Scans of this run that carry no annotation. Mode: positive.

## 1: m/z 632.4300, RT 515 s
[m=60.9354;h=6 m=120.9882;h=6 m=142.1512;h=6 m=158.9665;h=16 m=185.1360;h=6 m=226.9513;h=43 m=238.8220;h=7 m=291.1509;h=7 m=294.9361;h=6 m=317.1798;h=7 m=345.2055;h=6 m=347.1942;h=6 m=347.2240;h=6 m=362.9279;h=24 m=373.0960;h=6 m=377.2166;h=6 m=388.9196;h=7 m=415.3131;h=10 m=421.0181;h=7 m=430.9044;h=6 m=562.4019;h=6 m=563.4161;h=6 m=602.4146;h=6 m=603.4339;h=7 m=617.3367;h=7 m=617.6480;h=8 m=617.9841;h=7 m=628.4799;h=6 m=629.0767;h=6 m=629.4714;h=23 m=629.9797;h=9 m=630.4243;h=12 m=632.4300;h=100]

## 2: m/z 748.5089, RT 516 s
[m=135.0090;h=9 m=197.9672;h=9 m=206.9871;h=11 m=226.9551;h=16 m=281.1576;h=9 m=295.9478;h=9 m=413.2611;h=9 m=447.3044;h=9 m=452.9533;h=12 m=461.2946;h=10 m=488.3030;h=10 m=524.9899;h=9 m=575.3970;h=10 m=669.4587;h=60 m=669.9744;h=27 m=678.4922;h=12 m=681.5164;h=9 m=709.3683;h=16 m=709.4804;h=9 m=712.9789;h=16 m=718.5412;h=10 m=726.1462;h=9 m=726.8215;h=17 m=731.1165;h=9 m=744.5403;h=20 m=744.7937;h=12 m=745.0349;h=10 m=745.5558;h=21 m=746.1652;h=10 m=746.5558;h=16 m=746.9753;h=14 m=748.5093;h=100]

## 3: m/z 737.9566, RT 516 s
[m=226.9506;h=55 m=243.1776;h=14 m=265.9593;h=26 m=294.9326;h=11 m=362.9239;h=23 m=456.2094;h=12 m=485.2894;h=19 m=498.8950;h=16 m=518.3546;h=11 m=552.3685;h=10 m=562.6801;h=11 m=581.3940;h=11 m=582.0367;h=11 m=611.4589;h=11 m=663.4225;h=13 m=668.4307;h=10 m=669.4698;h=90 m=669.9656;h=100 m=670.4749;h=49 m=670.9657;h=35 m=671.4792;h=13 m=674.7123;h=11 m=697.4629;h=10 m=704.4854;h=11 m=705.4885;h=14 m=705.9871;h=12 m=716.4639;h=11 m=718.4293;h=11 m=720.4667;h=12 m=734.4974;h=74 m=734.5742;h=14 m=734.9846;h=56 m=735.4987;h=54 m=735.9979;h=18 m=736.1166;h=10 m=736.1612;h=12]

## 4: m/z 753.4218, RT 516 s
[m=158.9654;h=25 m=177.0895;h=15 m=197.9756;h=15 m=214.1631;h=15 m=226.9491;h=53 m=233.2224;h=16 m=265.9725;h=18 m=381.7376;h=18 m=401.2249;h=19 m=430.9145;h=17 m=459.2043;h=15 m=514.0355;h=16 m=553.4028;h=15 m=587.3787;h=15 m=624.4171;h=16 m=668.4719;h=17 m=669.4628;h=100 m=669.9662;h=95 m=670.4733;h=44 m=670.9830;h=33 m=682.9863;h=15 m=685.4367;h=28 m=686.4373;h=25 m=710.3772;h=15 m=712.5146;h=15 m=720.4755;h=16 m=736.4977;h=16 m=749.5197;h=30 m=750.0003;h=28 m=750.4985;h=20 m=750.5433;h=23 m=750.9951;h=35 m=751.0748;h=16 m=751.1511;h=16 m=751.5189;h=27 m=751.5539;h=32]

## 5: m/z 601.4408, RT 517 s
[m=111.1086;h=4 m=126.0128;h=5 m=128.0590;h=4 m=129.9897;h=5 m=131.8696;h=4 m=149.0900;h=4 m=149.8582;h=4 m=158.9625;h=4 m=184.9030;h=4 m=208.8964;h=4 m=235.1360;h=4 m=265.0243;h=5 m=270.2454;h=4 m=279.1933;h=4 m=296.8338;h=4 m=303.1953;h=4 m=311.8675;h=4 m=313.2139;h=4 m=315.1842;h=5 m=317.1706;h=100 m=318.1757;h=22 m=318.3667;h=4 m=319.1864;h=8 m=320.2000;h=4 m=345.2049;h=4 m=347.2182;h=8 m=417.1826;h=4 m=459.3448;h=4 m=472.2879;h=4 m=490.4047;h=5 m=493.3286;h=4 m=532.3453;h=4 m=598.4667;h=4 m=599.3757;h=4 m=599.4116;h=5 m=601.4401;h=16]

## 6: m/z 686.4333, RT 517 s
[m=119.0882;h=23 m=134.0962;h=17 m=226.9544;h=16 m=273.7479;h=17 m=377.2314;h=19 m=383.2146;h=17 m=389.2405;h=20 m=399.2199;h=23 m=401.2293;h=70 m=402.2274;h=24 m=403.2422;h=32 m=404.2305;h=17 m=406.2582;h=17 m=423.1948;h=16 m=429.2598;h=44 m=431.2788;h=39 m=464.3352;h=17 m=518.3897;h=16 m=529.3113;h=16 m=619.3332;h=18 m=626.8978;h=17 m=629.4576;h=22 m=654.4387;h=22 m=654.9396;h=22 m=667.4313;h=16 m=683.1045;h=20 m=683.4728;h=33 m=684.4860;h=34 m=684.7894;h=17 m=686.4401;h=100]

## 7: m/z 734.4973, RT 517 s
[m=135.0443;h=9 m=144.0730;h=11 m=153.0567;h=9 m=158.9637;h=14 m=226.9486;h=36 m=227.9410;h=10 m=297.1183;h=9 m=362.9246;h=14 m=363.9265;h=12 m=389.2837;h=14 m=416.2571;h=9 m=447.2665;h=9 m=511.8593;h=9 m=561.8423;h=9 m=601.4260;h=14 m=661.9367;h=12 m=669.4661;h=38 m=669.9658;h=33 m=670.4623;h=25 m=671.0602;h=11 m=697.8181;h=10 m=701.1840;h=9 m=716.4305;h=9 m=718.9769;h=10 m=730.5122;h=14 m=730.5415;h=13 m=731.4525;h=16 m=731.5126;h=17 m=731.5310;h=33 m=732.0064;h=9 m=732.4752;h=10 m=732.5408;h=16 m=732.8082;h=9 m=734.4992;h=100]

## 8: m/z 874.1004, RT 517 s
[m=129.9948;h=19 m=130.9919;h=20 m=158.9646;h=43 m=170.1281;h=20 m=226.9483;h=39 m=228.9508;h=17 m=249.1453;h=31 m=265.9621;h=30 m=333.2022;h=18 m=340.1234;h=18 m=345.1550;h=20 m=375.2146;h=19 m=389.2304;h=23 m=398.0858;h=17 m=401.9270;h=21 m=401.9424;h=18 m=435.2735;h=20 m=435.9832;h=21 m=449.2253;h=19 m=533.3965;h=17 m=546.4259;h=19 m=581.8197;h=19 m=589.3820;h=17 m=639.4618;h=18 m=671.4529;h=20 m=736.1671;h=17 m=738.5646;h=17 m=742.4822;h=18 m=765.5602;h=24 m=806.9193;h=21 m=837.5487;h=21 m=842.5224;h=18 m=871.5824;h=33 m=871.6259;h=31 m=872.5928;h=58 m=874.0935;h=100]

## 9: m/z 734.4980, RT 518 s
[m=157.1211;h=9 m=195.0522;h=9 m=214.1549;h=11 m=226.9536;h=29 m=284.1071;h=9 m=318.1725;h=9 m=339.2457;h=13 m=447.2639;h=9 m=451.2760;h=10 m=454.0432;h=9 m=474.2902;h=10 m=552.8483;h=9 m=583.3780;h=9 m=601.4371;h=10 m=669.4608;h=18 m=669.9637;h=39 m=670.4783;h=18 m=686.7877;h=14 m=697.9870;h=9 m=698.4914;h=21 m=698.9742;h=14 m=699.5053;h=15 m=711.4136;h=10 m=712.8140;h=9 m=713.0269;h=9 m=715.9396;h=9 m=719.4235;h=10 m=731.5444;h=18 m=731.7944;h=9 m=732.0237;h=16 m=732.5150;h=16 m=732.5472;h=18 m=734.4926;h=100]

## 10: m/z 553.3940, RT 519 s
[m=75.9861;h=2 m=89.0952;h=2 m=121.1095;h=3 m=142.9417;h=9 m=199.0952;h=2 m=203.1787;h=2 m=216.9325;h=2 m=219.9832;h=2 m=230.8617;h=2 m=262.2664;h=3 m=262.8496;h=3 m=263.2010;h=8 m=264.2042;h=3 m=270.2972;h=3 m=276.3196;h=3 m=284.0213;h=2 m=312.1801;h=4 m=313.1835;h=100 m=313.2487;h=3 m=314.1846;h=14 m=315.1812;h=5 m=316.1782;h=3 m=359.1700;h=2 m=421.2419;h=2 m=448.3138;h=2 m=453.4227;h=2 m=475.9553;h=3 m=550.6836;h=2 m=551.6639;h=2 m=553.3938;h=28]

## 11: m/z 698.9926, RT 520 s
[m=129.9915;h=7 m=158.9646;h=10 m=223.1295;h=6 m=226.9562;h=21 m=270.8991;h=7 m=312.8336;h=8 m=362.9288;h=12 m=388.2643;h=7 m=413.2686;h=9 m=417.2277;h=9 m=430.9153;h=11 m=500.4389;h=7 m=615.4214;h=7 m=617.0059;h=6 m=629.4550;h=6 m=631.4260;h=7 m=649.7827;h=8 m=669.4679;h=70 m=669.5223;h=18 m=669.9747;h=40 m=670.4653;h=12 m=672.1172;h=7 m=673.4427;h=7 m=676.6511;h=7 m=679.8515;h=7 m=680.7280;h=8 m=695.5141;h=22 m=695.5620;h=10 m=696.1304;h=7 m=696.4686;h=10 m=696.5125;h=13 m=696.9775;h=11 m=697.4724;h=54 m=698.9909;h=100]

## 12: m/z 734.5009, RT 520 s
[m=226.9552;h=8 m=227.9493;h=9 m=313.1821;h=7 m=346.2418;h=6 m=354.1866;h=7 m=362.9330;h=8 m=395.7406;h=6 m=512.3325;h=6 m=533.3285;h=7 m=599.4790;h=6 m=606.6671;h=6 m=648.9315;h=8 m=653.4018;h=6 m=669.9731;h=8 m=679.7914;h=6 m=687.7448;h=7 m=688.1099;h=6 m=689.0283;h=6 m=697.4921;h=7 m=698.4879;h=11 m=698.9887;h=12 m=699.4952;h=10 m=718.6910;h=6 m=730.3002;h=6 m=730.4667;h=6 m=730.5586;h=10 m=730.7602;h=6 m=730.8268;h=9 m=731.4766;h=6 m=731.5148;h=7 m=731.5604;h=14 m=731.6173;h=11 m=731.7625;h=9 m=732.5573;h=14 m=732.9827;h=10 m=734.5035;h=100]

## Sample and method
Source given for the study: Homo sapiens
Acquired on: maXis
Preparation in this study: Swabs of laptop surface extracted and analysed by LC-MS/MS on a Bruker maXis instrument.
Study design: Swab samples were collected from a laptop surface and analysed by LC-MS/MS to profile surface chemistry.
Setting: laptop surface
Material: laptop surface swab
Dataset: laptop v3
Accession: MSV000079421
